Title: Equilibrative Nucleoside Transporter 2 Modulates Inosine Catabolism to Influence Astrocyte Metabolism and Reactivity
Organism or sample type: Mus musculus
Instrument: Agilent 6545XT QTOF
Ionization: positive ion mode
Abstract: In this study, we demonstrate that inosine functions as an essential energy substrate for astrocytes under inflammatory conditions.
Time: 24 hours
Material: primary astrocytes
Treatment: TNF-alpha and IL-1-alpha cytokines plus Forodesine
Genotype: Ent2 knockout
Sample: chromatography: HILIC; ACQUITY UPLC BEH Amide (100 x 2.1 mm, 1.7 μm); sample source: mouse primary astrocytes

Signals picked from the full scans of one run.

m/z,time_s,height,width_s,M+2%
104.107,58,8.3e2,20,-
116.070,58,2.4e2,5,-
305.157,59,1.1e3,7,-
141.110,60,7.9e2,7,-
194.117,60,9.7e2,11,-
129.139,61,6.1e2,10,-
271.175,61,4.3e2,4,-
216.126,61,2.7e2,3,-
203.222,61,7.2e2,6,-
146.165,61,7.1e2,8,-
112.077,61,2.9e2,6,-
79.054,61,2.4e2,3,-
215.223,62,1.2e3,7,-
227.186,62,1.0e3,7,-
158.165,62,4.8e2,14,-
72.081,62,4.4e2,5,-
473.264,62,7.4e2,10,-
152.070,62,5.6e2,17,-
728.878,63,4.4e2,20,-
110.060,64,2.7e2,6,-
254.000,66,4.9e2,3,-
300.201,66,5.9e2,5,-
520.331,66,3.7e2,5,-
202.179,67,8.6e2,5,-
327.200,67,7.0e2,4,-
133.086,67,1.4e3,5,-
187.053,67,1.1e3,5,-
177.112,67,5.4e2,5,-
116.071,67,3.4e2,4,-
347.036,68,5.1e2,5,-
96.069,68,5.1e2,5,-
348.031,68,4.4e2,5,-
404.087,68,3.2e2,2,-
227.179,68,7.5e2,2,-
138.938,68,6.9e2,6,-
286.997,68,6.1e2,6,-
82.029,68,4.4e2,3,-
77.017,68,4.0e2,5,-
402.070,68,3.6e2,3,-
72.081,68,2.9e2,2,-
227.223,69,1.0e3,14,-
366.000,69,8.7e2,4,-
82.052,69,5.1e2,3,-
226.180,69,4.9e2,4,-
168.011,69,3.5e2,8,-
222.113,69,4.1e2,14,-
140.937,69,3.4e2,4,-
90.935,69,2.5e2,5,-
386.083,70,6.0e2,5,-
425.362,71,4.5e2,9,-
399.346,71,6.3e2,10,-
223.977,71,4.2e2,10,-
143.117,71,3.9e2,12,-
427.377,72,8.9e2,9,-
139.050,72,4.4e2,10,-
228.195,72,4.1e2,19,-
149.023,72,8.1e2,9,-
444.403,72,3.3e2,3,-
109.064,73,8.2e2,8,-
391.284,73,4.3e2,22,-
724.884,73,3.0e2,16,-
149.096,73,2.8e2,2,-
195.101,73,2.4e2,3,-
139.972,73,1.1e3,9,-
115.076,73,6.2e2,3,-
183.102,73,5.5e2,19,-
373.937,73,5.4e2,18,-
239.127,73,4.8e2,5,-
95.086,74,1.0e3,21,-
726.881,74,6.7e2,21,-
193.122,74,4.7e2,5,-
141.110,74,3.3e2,4,-
223.169,74,2.5e2,4,-
195.137,74,1.2e3,2,-
375.935,74,6.5e2,10,-
492.916,74,4.4e2,18,-
316.321,74,4.3e2,6,-
731.836,74,4.3e2,8,-
141.969,74,3.8e2,4,-
747.810,74,3.4e2,5,-
490.920,74,3.2e2,17,-
138.066,75,1.4e3,8,-
83.050,75,1.3e3,5,-
167.107,75,1.2e3,10,-
113.060,75,9.0e2,11,-
135.104,75,7.8e2,4,-
169.086,75,7.6e2,14,-
93.070,75,6.6e2,21,-
101.040,75,6.2e2,3,-
211.133,75,5.0e2,20,-
59.068,75,4.9e2,2,-
90.091,75,4.5e2,5,-
277.180,75,3.4e2,3,-
372.976,75,2.8e2,2,-
88.112,75,1.4e3,4,-
288.289,75,1.3e3,7,-
235.019,75,1.1e3,6,-
109.101,75,9.7e2,7,-
118.013,75,7.9e2,5,-
226.158,75,7.1e2,5,-
101.060,75,6.8e2,12,-
317.173,75,6.7e2,3,-
134.063,75,6.3e2,6,-
161.107,75,5.7e2,3,-
157.943,75,5.4e2,7,-
144.081,75,4.8e2,3,-
240.195,75,4.7e2,2,-
391.908,75,4.4e2,4,-
159.059,75,4.3e2,5,-
203.976,75,3.9e2,4,-
127.111,75,3.4e2,3,-
456.367,75,2.6e2,4,-
79.054,76,1.5e3,4,-
372.140,76,1.4e3,3,-
182.153,76,1.2e3,4,-
103.086,76,1.0e3,19,-
139.075,76,1.0e3,6,-
181.123,76,7.0e2,9,-
124.111,76,6.9e2,4,-
107.085,76,6.4e2,9,-
84.003,76,6.0e2,7,-
213.147,76,5.4e2,4,-
172.096,76,5.3e2,3,-
198.114,76,5.1e2,4,-
238.180,76,5.0e2,4,-
270.978,76,4.8e2,3,-
147.091,76,4.7e2,2,-
224.201,76,4.2e2,3,-
255.196,76,4.1e2,8,-
390.918,76,3.8e2,3,-
684.200,76,3.7e2,3,-
255.158,76,3.3e2,3,-
237.195,76,1.5e3,4,-
212.143,76,1.2e3,4,-
178.122,76,8.6e2,4,-
128.107,76,7.9e2,4,-
176.875,76,7.5e2,5,-
94.065,76,7.4e2,4,-
55.054,76,6.2e2,6,-
102.038,76,5.6e2,4,-
248.052,76,5.4e2,3,-
205.134,76,5.3e2,4,-
166.122,76,5.2e2,4,-
226.144,76,5.0e2,7,-
374.945,76,4.7e2,3,-
210.185,76,3.7e2,2,-
220.206,76,3.3e2,3,-
166.060,76,3.2e2,5,-
178.873,76,3.1e2,2,-
140.107,77,9.1e2,4,-
216.123,77,8.4e2,2,-
180.138,77,7.2e2,4,-
96.080,77,6.7e2,10,-
180.102,77,6.4e2,7,-
191.154,77,5.9e2,4,-
109.076,77,5.6e2,21,-
141.091,77,5.1e2,8,-
55.989,77,5.1e2,5,-
168.138,77,4.6e2,4,-
236.165,77,4.4e2,5,-
222.149,77,4.4e2,4,-
186.113,77,3.7e2,4,-
155.107,77,3.7e2,7,-
251.125,77,3.5e2,15,-
281.160,77,1.5e3,2,-
247.020,77,1.2e3,2,-
110.060,77,9.5e2,4,-
461.043,77,9.0e2,5,-
197.075,77,8.9e2,3,-
131.082,77,6.5e2,3,-
168.104,77,4.7e2,5,-
242.284,77,4.6e2,2,-
182.118,77,3.4e2,3,-
131.070,77,3.3e2,5,-
242.135,77,3.1e2,5,-
415.254,78,1.5e3,1,-
687.431,78,1.4e3,2,-
443.272,78,1.4e3,1,-
131.027,78,1.4e3,2,-
95.060,78,1.4e3,2,-
153.138,78,1.3e3,2,-
428.248,78,1.3e3,1,-
283.950,78,1.2e3,3,-
289.012,78,1.2e3,2,-
753.470,78,1.2e3,2,-
465.284,78,1.1e3,1,-
336.975,78,1.1e3,1,-
399.246,78,1.1e3,1,-
421.258,78,1.1e3,2,-
423.275,78,1.1e3,2,-
93.011,78,1.1e3,2,-
96.045,78,1.0e3,4,-
445.288,78,9.9e2,1,-
249.134,78,9.9e2,2,-
555.352,78,9.4e2,1,-
169.134,78,9.2e2,2,-
390.732,78,8.7e2,2,-
343.294,78,8.2e2,2,-
87.045,78,8.1e2,10,-
393.150,78,7.6e2,2,-
114.092,78,7.2e2,5,-
112.076,78,6.7e2,9,-
229.063,78,5.9e2,2,-
250.989,78,5.5e2,11,-
379.248,78,4.7e2,2,-
291.145,78,4.1e2,4,-
171.988,78,3.7e2,6,-
84.986,78,1.5e3,2,-
54.034,78,1.1e3,2,-
168.065,78,8.6e2,2,-
171.149,78,7.3e2,2,-
509.313,78,6.4e2,2,-
158.027,78,4.1e2,3,-
163.043,79,1.3e3,2,-
145.032,79,7.3e2,2,-
182.190,79,5.7e2,2,-
76.009,79,7.9e2,3,-
453.342,79,6.2e2,2,-
113.071,79,5.1e2,3,-
168.011,80,1.1e3,2,-
148.133,80,1.1e3,4,-
299.985,80,1.0e3,7,-
184.005,80,3.1e2,3,-
122.081,80,1.2e3,4,-
100.040,80,1.1e3,7,-
199.054,80,1.0e3,3,-
272.975,80,7.8e2,8,-
285.097,80,6.9e2,3,-
267.145,80,6.3e2,5,-
318.939,80,4.2e2,2,-
226.103,80,3.2e2,2,-
201.102,81,1.4e3,11,-
108.988,81,1.3e3,5,-
282.191,81,1.3e3,3,-
105.954,81,5.0e2,27,-
140.937,81,4.4e2,6,-
316.284,81,4.3e2,2,-
447.344,81,3.8e2,9,-
117.110,81,4.0e2,11,-
153.091,82,4.8e2,9,-
531.815,82,4.5e2,3,-
184.144,82,2.8e2,3,-
103.955,82,1.3e3,8,-
496.303,82,1.1e3,4,-
132.065,82,9.7e2,7,-
138.938,82,8.2e2,7,-
146.081,82,6.6e2,5,-
474.289,82,5.0e2,4,-
509.803,82,4.9e2,2,-
213.104,82,4.9e2,8,-
165.101,82,2.6e2,4,-
135.081,82,2.4e2,7,-
738.446,83,1.4e3,5,-
227.164,83,9.6e2,3,-
209.155,83,4.8e2,4,-
575.841,83,4.3e2,2,-
553.829,83,4.0e2,2,-
269.159,83,3.6e2,4,-
244.190,83,1.5e3,3,-
198.185,83,1.2e3,3,-
203.139,83,1.2e3,5,-
760.459,83,9.7e2,5,-
128.070,83,6.7e2,10,-
208.169,83,6.2e2,3,-
425.362,83,4.6e2,11,-
83.085,83,4.2e2,15,-
163.149,83,3.8e2,4,-
136.039,83,3.6e2,3,-
804.485,83,2.7e2,3,-
206.102,84,8.3e2,7,-
421.328,84,5.4e2,19,-
782.472,84,4.5e2,4,-
157.085,84,3.8e2,5,-
180.175,84,2.9e2,2,-
84.045,84,1.0e3,9,-
97.065,84,9.5e2,9,-
223.976,84,4.3e2,9,-
112.090,84,3.8e2,2,-
78.956,84,3.5e2,6,-
193.122,84,3.2e2,6,-
413.265,85,2.9e2,8,-
144.065,85,7.0e2,6,-
143.117,85,5.5e2,20,-
166.086,85,3.6e2,11,-
116.071,85,3.4e2,5,-
170.119,85,3.4e2,8,-
74.060,86,1.2e3,5,-
225.132,86,6.9e2,13,-
211.120,86,6.4e2,3,-
288.217,86,5.6e2,3,-
88.076,86,5.6e2,12,-
148.097,86,3.1e2,4,-
318.938,86,2.6e2,3,-
86.060,86,1.3e3,14,-
131.038,86,5.7e2,4,-
195.100,86,3.7e2,3,-
141.091,86,3.5e2,7,-
255.091,86,3.5e2,3,-
60.056,86,3.4e2,4,-
185.118,86,2.8e2,5,-
191.070,87,1.4e3,5,-
104.071,87,9.2e2,10,-
222.112,87,4.9e2,12,-
155.107,87,4.6e2,7,-
115.076,87,4.3e2,5,-
107.049,87,2.8e2,3,-
174.044,87,1.1e3,5,-
399.346,87,6.4e2,11,-
127.112,87,4.3e2,2,-
404.087,88,6.1e2,5,-
348.032,88,5.8e2,3,-
155.070,88,4.6e2,19,-
308.139,88,4.3e2,3,-
141.065,88,3.2e2,5,-
134.082,88,1.1e3,4,-
283.949,88,1.0e3,4,-
212.164,88,9.5e2,3,-
383.989,88,6.1e2,3,-
252.158,88,4.7e2,3,-
54.034,88,4.2e2,4,-
461.133,88,3.9e2,3,-
449.358,88,3.7e2,10,-
336.974,88,3.5e2,4,-
149.082,89,3.1e2,4,-
70.065,89,3.0e2,2,-
286.992,90,2.7e2,3,-
133.015,90,7.2e2,7,-
124.076,90,6.4e2,5,-
300.968,91,1.4e3,7,-
263.012,91,7.1e2,6,-
134.007,91,6.6e2,6,-
241.030,91,4.9e2,8,-
525.018,91,2.7e2,3,-
143.030,93,6.6e2,9,-
159.007,93,5.6e2,9,-
150.112,93,1.3e3,12,-
306.976,93,4.6e2,6,-
113.115,93,2.7e2,6,-
129.023,94,1.3e3,12,-
322.950,94,3.1e2,6,-
81.913,94,3.2e2,9,-
213.032,95,6.1e2,7,-
85.910,95,4.8e2,37,-
82.914,97,3.1e2,4,-
199.191,97,3.1e2,8,-
198.196,99,4.2e2,9,-
198.148,99,2.8e2,8,-
56.050,99,3.7e2,6,-
127.086,99,3.0e2,3,-
99.055,100,5.2e2,8,-
94.065,100,4.4e2,20,-
149.082,100,4.0e2,10,-
148.097,100,2.9e2,7,-
98.060,100,7.4e2,8,-
96.080,100,4.2e2,8,-
200.094,101,1.1e3,20,-
123.055,101,1.0e3,11,-
160.901,101,9.1e2,21,-
262.981,101,3.1e2,4,-
130.086,101,6.0e2,18,-
168.065,101,5.7e2,12,-
73.084,101,4.9e2,29,-
195.138,101,3.7e2,18,-
229.100,102,4.2e2,7,-
180.101,102,3.5e2,4,-
178.134,102,1.4e3,8,-
124.076,102,7.5e2,12,-
111.044,102,2.7e2,3,-
107.070,103,3.8e2,9,-
82.040,103,2.8e2,3,-
112.095,103,4.2e2,26,-
112.076,104,4.1e2,8,-
137.106,104,2.4e2,4,-
79.054,104,8.5e2,10,-
199.983,104,5.4e2,18,-
183.103,104,4.6e2,14,-
100.076,104,3.6e2,3,-
88.076,104,3.0e2,4,-
77.038,105,9.0e2,17,-
169.133,105,4.4e2,10,-
85.065,105,4.2e2,9,-
250.891,105,3.7e2,16,-
312.976,105,3.4e2,5,-
167.106,106,9.1e2,14,-
241.002,106,4.1e2,12,-
166.086,106,2.6e2,6,-
103.955,106,1.0e3,14,-
82.998,106,4.1e2,12,-
269.106,107,8.9e2,10,-
81.070,107,7.6e2,14,-
124.025,107,6.0e2,14,-
132.102,107,3.9e2,5,-
244.931,107,2.9e2,4,-
447.343,107,2.6e2,4,-
201.102,107,1.3e3,16,-
317.201,107,5.3e2,2,-
197.103,107,5.1e2,6,-
225.132,107,4.9e2,21,-
105.954,107,4.7e2,13,-
227.127,107,3.1e2,8,-
